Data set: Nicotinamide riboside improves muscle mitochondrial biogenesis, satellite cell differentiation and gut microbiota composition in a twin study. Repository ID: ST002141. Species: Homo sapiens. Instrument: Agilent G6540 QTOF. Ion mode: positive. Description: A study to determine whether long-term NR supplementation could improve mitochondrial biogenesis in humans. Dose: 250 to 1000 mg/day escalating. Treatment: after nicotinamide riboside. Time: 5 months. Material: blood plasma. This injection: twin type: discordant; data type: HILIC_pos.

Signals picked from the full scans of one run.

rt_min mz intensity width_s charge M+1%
1.24 560.310 1.9e3 4 1 39
1.24 504.343 1.5e3 3 1 30
1.24 1066.690 1.3e3 3 - -
1.24 613.257 8.0e2 4 - -
1.24 354.337 4.6e2 4 - -
1.24 600.331 4.4e2 2 - -
1.24 198.158 4.1e2 10 - -
1.24 746.562 4.1e2 7 - -
1.25 364.341 1.9e3 18 - -
1.25 593.331 1.7e3 4 1 39
1.25 594.485 1.1e3 5 - -
1.25 611.240 8.7e2 4 - -
1.25 391.284 7.3e2 16 - -
1.25 621.271 5.6e2 4 - -
1.25 707.493 5.2e2 10 - -
1.25 340.355 4.5e2 6 - -
1.26 258.171 2.0e3 2 - -
1.26 282.278 7.7e2 7 - -
1.26 1031.706 6.6e2 2 - -
1.26 454.376 5.4e2 5 - -
1.26 440.384 4.9e2 6 - -
1.26 209.166 4.0e2 4 - -
1.26 710.206 3.8e2 13 - -
1.27 558.294 2.1e3 3 - -
1.27 719.568 1.3e3 8 1 55
1.27 999.676 1.2e3 3 1 53
1.27 598.387 1.1e3 4 - -
1.27 609.230 7.8e2 2 - -
1.27 591.319 7.7e2 5 1 52
1.27 213.144 7.2e2 4 - -
1.27 90.935 5.8e2 9 - -
1.27 428.381 5.1e2 4 - -
1.27 300.220 4.6e2 6 - -
1.28 466.329 1.3e3 5 - -
1.28 717.554 1.3e3 6 1 62
1.28 244.191 1.2e3 17 - -
1.28 502.329 1.2e3 5 - -
1.28 1029.689 8.2e2 2 - -
1.28 596.365 8.2e2 3 - -
1.28 470.394 5.4e2 8 - -
1.28 515.413 4.7e2 10 - -
1.28 576.405 4.4e2 2 - -
1.28 115.087 4.2e2 3 - -
1.28 716.547 3.9e2 14 - -
1.29 590.453 1.2e3 4 1 42
1.29 185.078 1.0e3 7 - -
1.29 975.679 9.4e2 4 1 46
1.29 214.181 8.3e2 4 - -
1.29 111.091 4.5e2 9 - -
1.29 1277.898 4.2e2 4 1 89
1.30 128.082 1.9e3 3 - -
1.30 566.453 1.4e3 4 1 48
1.30 1037.657 1.0e3 6 - -
1.30 574.319 7.7e2 3 - -
1.30 122.054 5.5e2 20 - -
1.30 119.089 5.0e2 10 - -
1.30 156.113 4.7e2 5 - -
1.30 133.077 4.5e2 8 - -
1.30 210.162 4.5e2 5 - -
1.30 1096.597 4.1e2 2 - -
1.30 410.349 3.8e2 9 - -
1.30 340.350 3.7e2 4 - -
1.30 169.132 3.7e2 10 - -
1.31 595.258 1.1e3 4 - -
1.31 601.265 8.9e2 5 1 47
1.31 585.229 8.8e2 3 - -
1.31 1253.901 7.1e2 3 1 77
1.31 691.542 6.7e2 4 - -
1.31 243.134 6.3e2 6 - -
1.31 193.141 6.1e2 6 - -
1.31 153.138 6.1e2 12 - -
1.31 587.227 4.4e2 3 - -
1.31 208.133 4.3e2 4 - -
1.31 372.277 4.2e2 3 - -
1.32 1135.673 2.3e3 3 1 71
1.32 989.656 2.1e3 2 1 60
1.32 590.323 2.0e3 3 - -
1.32 1117.720 6.8e2 2 - -
1.32 148.112 3.9e2 7 - -
1.33 167.093 2.3e3 3 - -
1.33 590.380 1.4e3 4 - -
1.33 1062.657 9.9e2 2 - -
1.33 272.187 9.3e2 2 - -
1.33 257.223 6.6e2 20 - -
1.33 562.424 5.9e2 4 - -
1.33 242.222 5.2e2 7 - -
1.33 157.133 4.8e2 17 - -
1.34 566.324 2.2e3 3 1 46
1.34 582.294 7.1e2 4 - -
1.34 776.512 6.6e2 5 1 65
1.34 280.237 4.8e2 13 - -
1.35 562.327 1.7e3 5 - -
1.35 527.434 1.3e3 97 - -
1.35 454.376 4.4e2 6 - -
1.36 1592.068 8.7e2 2 - -
1.36 623.284 5.4e2 4 1 51
1.37 506.359 1.7e3 5 1 37
1.37 302.196 6.4e2 4 - -
1.37 72.044 5.9e2 5 - -
1.37 1098.627 4.5e2 3 - -
1.38 672.288 1.9e3 4 1 35
1.38 1587.031 8.2e2 4 1 89
1.38 231.144 4.2e2 3 - -
1.39 560.310 2.2e3 4 1 32
1.39 1565.050 1.8e3 3 1 68
1.39 396.163 1.7e3 2 - -
1.39 621.271 9.1e2 3 - -
1.39 152.022 8.8e2 4 - -
1.39 328.187 8.5e2 2 - -
1.39 175.988 5.8e2 5 - -
1.39 1081.656 4.5e2 2 - -
1.39 1096.609 3.9e2 3 - -
1.40 330.227 1.7e3 4 - -
1.40 532.332 7.4e2 4 - -
1.40 1585.012 5.9e2 2 1 70
1.40 283.106 5.6e2 3 - -
1.40 1051.681 5.5e2 2 1 93
1.40 812.612 3.9e2 8 - -
1.40 580.407 3.9e2 8 - -
1.41 1563.029 1.5e3 2 1 73
1.41 271.166 9.9e2 4 - -
1.41 534.352 7.0e2 4 - -
1.41 532.340 6.0e2 4 - -
1.42 1561.014 1.8e3 2 - -
1.42 1559.002 1.5e3 2 - -
1.42 987.640 1.4e3 3 1 78
1.42 578.391 1.3e3 3 - -
1.42 1105.610 8.7e2 2 1 73
1.42 619.257 8.7e2 2 - -
1.42 1279.910 6.1e2 4 1 71
1.42 428.337 6.0e2 2 - -
1.42 672.528 5.9e2 5 - -
1.42 1008.691 4.1e2 2 - -
1.42 582.258 4.0e2 4 - -
1.43 963.642 1.3e3 3 - -
1.43 1080.602 1.2e3 4 1 65
1.43 257.114 1.0e3 3 - -
1.43 1055.636 6.1e2 3 - -
1.43 337.274 5.4e2 3 - -
1.43 521.119 5.4e2 5 - -
1.43 523.060 4.2e2 4 - -
1.44 258.110 2.2e3 5 - -
1.44 1043.130 9.0e2 2 - -
1.44 1532.988 8.3e2 4 1 111
1.44 1301.903 3.7e2 5 - -
1.45 104.106 1.0e3 5 - -
1.45 1031.131 9.0e2 4 1 42
1.45 1030.129 8.6e2 4 - -
1.45 1253.902 5.6e2 5 1 77
1.45 1278.293 4.7e2 2 2 79
1.46 1044.589 1.5e3 4 1 56
1.46 599.440 6.5e2 3 - -
1.46 1032.640 4.2e2 3 - -
1.47 1018.129 1.9e3 2 1 79
1.47 1029.630 1.6e3 2 - -
1.47 1508.988 1.5e3 4 1 90
1.47 595.257 1.5e3 5 1 51
1.47 318.228 1.2e3 4 - -
1.47 770.464 8.2e2 4 2 89
1.47 283.238 6.1e2 7 - -
1.47 809.588 5.5e2 11 - -
1.47 1277.898 4.7e2 7 - -
1.47 782.462 4.1e2 4 - -
1.47 1524.966 3.7e2 2 - -
1.48 506.323 8.6e2 5 - -
1.48 1484.993 8.4e2 4 1 92
1.48 142.087 6.7e2 7 - -
1.48 523.298 6.6e2 2 - -
1.48 256.264 5.1e2 12 - -
1.48 1035.641 4.2e2 7 - -
1.49 987.640 2.2e3 3 1 48
1.49 1011.640 1.4e3 4 1 61
1.49 227.174 1.2e3 6 - -
1.49 585.227 7.7e2 3 - -
1.49 476.313 6.6e2 4 - -
1.49 540.307 5.4e2 10 - -
1.49 835.599 4.3e2 13 - -
1.50 509.344 2.2e3 3 - -
1.50 975.649 1.7e3 2 - -
1.50 1001.666 1.3e3 4 1 56
1.50 532.281 1.2e3 4 1 33
1.50 105.954 9.6e2 5 - -
1.50 702.544 9.2e2 10 - -
1.50 574.316 8.2e2 4 - -
1.50 464.331 6.6e2 5 - -
1.50 208.135 6.6e2 5 - -
1.50 999.664 6.1e2 6 - -
1.51 640.318 1.8e3 3 - -
1.51 504.308 1.0e3 4 - -
1.51 282.280 5.0e2 9 - -
1.51 776.511 3.9e2 5 - -
1.52 132.102 2.0e3 7 - -
1.52 276.196 1.2e3 43 - -
1.52 480.311 1.0e3 3 - -
1.52 781.557 5.0e2 7 - -
1.52 630.182 4.5e2 5 - -
1.52 462.321 4.5e2 15 - -
1.52 1125.508 4.2e2 3 - -
1.52 756.557 3.9e2 8 - -
1.52 675.542 3.8e2 6 - -
1.53 504.341 1.1e3 3 - -
1.53 711.099 7.8e2 4 - -
1.53 336.313 7.7e2 20 - -
1.53 285.300 5.5e2 4 - -
1.53 365.347 4.8e2 14 - -
1.53 541.454 4.7e2 3 - -
1.53 181.170 4.1e2 7 - -
1.53 1206.435 3.9e2 3 - -
1.54 154.061 2.0e3 3 - -
1.54 286.103 1.9e3 4 - -
1.54 181.084 1.1e3 4 - -
1.54 428.337 9.5e2 48 - -
1.54 159.028 6.5e2 4 - -
1.54 584.263 5.6e2 6 - -
1.54 199.129 5.6e2 6 - -
1.54 704.573 5.2e2 7 - -
1.54 815.006 5.0e2 4 - -
1.54 813.012 5.0e2 5 - -
1.54 283.175 5.0e2 23 - -
1.54 181.131 4.7e2 4 - -
1.54 251.186 4.0e2 8 - -
1.54 257.112 3.9e2 4 - -
1.54 341.132 3.8e2 4 - -
1.55 466.332 7.3e2 3 - -
1.55 672.522 6.6e2 9 - -
1.55 237.234 6.4e2 9 - -
1.55 119.089 5.5e2 20 - -
1.55 316.323 5.0e2 8 - -
1.55 213.195 4.7e2 13 - -
1.55 454.373 4.4e2 5 - -
1.55 481.350 4.2e2 4 - -
1.55 713.100 4.2e2 4 - -
1.56 506.262 9.5e2 4 - -
1.56 493.295 8.0e2 4 - -
1.56 301.118 6.4e2 16 - -
1.56 475.284 5.7e2 3 - -
1.56 382.138 5.2e2 4 - -
1.56 347.316 4.0e2 5 - -
1.56 985.623 3.7e2 4 - -
1.57 935.608 1.2e3 3 1 42
1.57 227.169 8.9e2 2 - -
1.57 469.391 8.8e2 9 - -
1.57 299.140 8.3e2 5 - -
1.57 644.496 7.7e2 19 - -
1.57 434.199 5.1e2 4 - -
1.57 364.142 4.8e2 7 - -
1.57 450.298 4.8e2 3 - -
1.57 146.027 4.7e2 6 - -
1.57 153.138 4.0e2 12 - -
1.57 408.331 3.9e2 4 - -
1.57 213.145 3.7e2 7 - -
1.59 464.284 1.8e3 4 1 39
1.59 347.233 9.0e2 4 - -
1.59 266.108 7.3e2 6 - -
1.59 242.220 5.8e2 7 - -
1.59 188.070 5.6e2 3 - -
1.59 277.199 4.8e2 4 - -
1.59 378.331 4.3e2 2 - -
1.59 319.284 4.0e2 9 - -
1.60 528.436 5.0e2 9 - -
1.60 515.413 4.4e2 14 - -
1.61 239.149 7.6e2 13 - -
1.61 522.286 7.5e2 6 - -
1.61 364.307 4.9e2 8 - -
1.61 148.112 4.9e2 22 - -
1.62 540.368 9.6e2 4 1 42
1.62 312.159 5.7e2 13 - -
1.62 223.217 5.1e2 12 - -
1.63 243.287 8.0e2 5 - -
1.63 168.118 5.9e2 5 - -
1.63 370.210 5.8e2 3 - -
1.63 346.241 5.5e2 4 - -
1.64 279.130 1.5e3 6 - -
1.64 301.187 8.9e2 2 - -
1.64 466.292 8.4e2 2 - -
1.64 181.132 5.8e2 6 - -
1.64 136.049 5.6e2 15 - -
1.64 585.226 4.0e2 8 - -
1.65 440.381 6.0e2 5 - -
1.66 454.329 8.3e2 4 - -
1.66 316.321 7.0e2 26 - -
1.66 212.146 6.9e2 6 - -
1.66 257.223 5.7e2 10 - -
1.66 193.142 5.3e2 24 - -
1.66 206.190 4.4e2 18 - -
1.67 131.161 6.5e2 4 - -
1.67 410.346 5.0e2 6 - -
1.68 173.165 1.6e3 3 - -
1.68 282.279 7.4e2 7 - -
1.68 365.342 4.7e2 6 - -
1.69 777.692 6.4e2 4 - -
1.69 251.153 4.5e2 4 - -
1.70 314.172 2.1e3 4 - -
1.70 312.324 1.3e3 4 - -
1.70 226.179 8.7e2 17 - -
1.70 243.135 7.1e2 15 - -
1.70 488.310 6.6e2 2 - -
1.70 142.097 4.8e2 10 - -
1.70 352.326 3.9e2 5 - -
1.71 464.315 1.5e3 4 - -
1.71 150.127 5.8e2 7 - -
1.71 351.326 5.4e2 6 - -
1.71 364.309 4.6e2 7 - -
1.71 538.349 4.0e2 9 - -
1.71 299.160 4.0e2 6 - -
1.72 337.143 8.8e2 31 - -
1.72 391.284 7.9e2 19 - -
1.72 132.065 7.5e2 3 - -
1.72 378.325 7.3e2 6 - -
1.72 486.297 4.5e2 4 - -
1.73 245.152 2.2e3 5 - -
1.73 244.192 1.5e3 18 - -
1.73 548.276 1.4e3 4 1 38
1.73 130.097 6.7e2 7 - -
1.73 154.072 6.6e2 4 - -
1.73 346.221 5.7e2 3 - -
1.73 210.160 5.5e2 12 - -
1.73 440.280 5.1e2 3 - -
1.73 239.084 4.8e2 6 - -
1.73 408.331 4.5e2 3 - -
1.73 452.355 4.4e2 4 - -
1.74 168.123 7.7e2 7 - -
1.74 171.148 5.3e2 10 - -
1.74 245.191 3.9e2 13 - -
1.74 237.233 3.7e2 4 - -
1.75 336.317 1.1e3 34 - -
1.75 242.223 6.8e2 23 - -
1.75 333.299 6.8e2 21 - -
1.75 267.135 5.5e2 5 - -
1.75 396.362 4.9e2 7 - -
1.75 340.352 3.9e2 11 - -
1.76 227.175 1.1e3 28 - -
1.76 524.274 9.9e2 4 - -
1.76 311.316 9.6e2 6 - -
1.76 114.091 7.5e2 17 - -
1.76 282.280 7.2e2 7 - -
1.76 364.142 4.2e2 7 - -
1.77 322.285 7.0e2 24 - -
1.77 201.160 6.7e2 5 - -
1.77 251.184 4.4e2 6 - -
1.77 710.206 4.0e2 26 - -
1.78 504.305 8.0e2 5 - -
1.78 115.053 3.8e2 6 - -
1.79 460.280 1.2e3 4 - -
1.79 385.350 6.7e2 21 - -
1.79 243.208 5.9e2 10 - -
1.79 265.084 5.1e2 4 - -
1.79 562.347 4.9e2 4 - -
1.79 703.568 4.5e2 4 - -
1.79 153.101 4.0e2 8 - -
1.80 199.125 5.9e2 3 - -
1.80 787.599 4.9e2 6 - -
1.81 308.295 1.9e3 103 - -
1.81 480.309 1.8e3 5 1 37
1.81 266.114 1.2e3 4 - -
1.81 302.197 1.1e3 5 - -
1.81 239.151 9.1e2 5 - -
1.81 528.302 8.6e2 8 - -
1.81 319.285 6.2e2 12 - -
1.81 679.511 5.7e2 21 - -
1.81 195.149 5.7e2 28 - -
1.82 257.223 6.8e2 9 - -
1.82 534.309 5.6e2 3 - -
1.83 134.117 1.4e3 4 - -
1.83 212.143 1.2e3 39 - -
1.83 213.198 4.3e2 4 - -
1.84 664.457 1.4e3 68 - -
1.84 279.170 6.9e2 6 - -
1.84 181.134 6.5e2 13 - -
1.84 112.050 6.2e2 2 - -
1.84 214.182 5.9e2 18 - -
1.84 155.118 5.3e2 13 - -
1.84 230.140 5.2e2 3 - -
1.85 226.084 2.0e3 4 - -
1.85 157.134 7.5e2 8 - -
1.85 381.341 6.9e2 7 - -
1.85 601.472 4.9e2 29 - -
1.85 325.202 4.4e2 16 - -
1.85 111.055 3.9e2 10 - -
1.86 127.122 4.8e2 2 - -
1.86 170.126 4.4e2 5 - -
1.87 145.134 1.7e3 3 - -
1.87 153.139 4.6e2 14 - -
1.88 540.447 1.8e3 154 - -
1.88 500.276 1.5e3 4 1 28
1.88 260.071 7.5e2 3 - -
1.88 133.061 4.9e2 4 - -
1.88 126.110 4.4e2 10 - -
1.88 785.591 4.1e2 12 - -
1.88 199.179 3.8e2 13 - -
1.88 281.093 3.8e2 3 - -
1.89 265.116 1.7e3 4 - -
1.89 122.054 9.8e2 7 - -
1.89 139.050 7.9e2 7 - -
1.89 287.172 6.8e2 5 - -
1.89 199.131 6.2e2 12 - -
1.89 585.475 5.9e2 15 - -
1.89 557.447 5.8e2 4 - -
1.89 546.353 5.1e2 12 - -
1.90 538.350 9.3e2 9 1 43
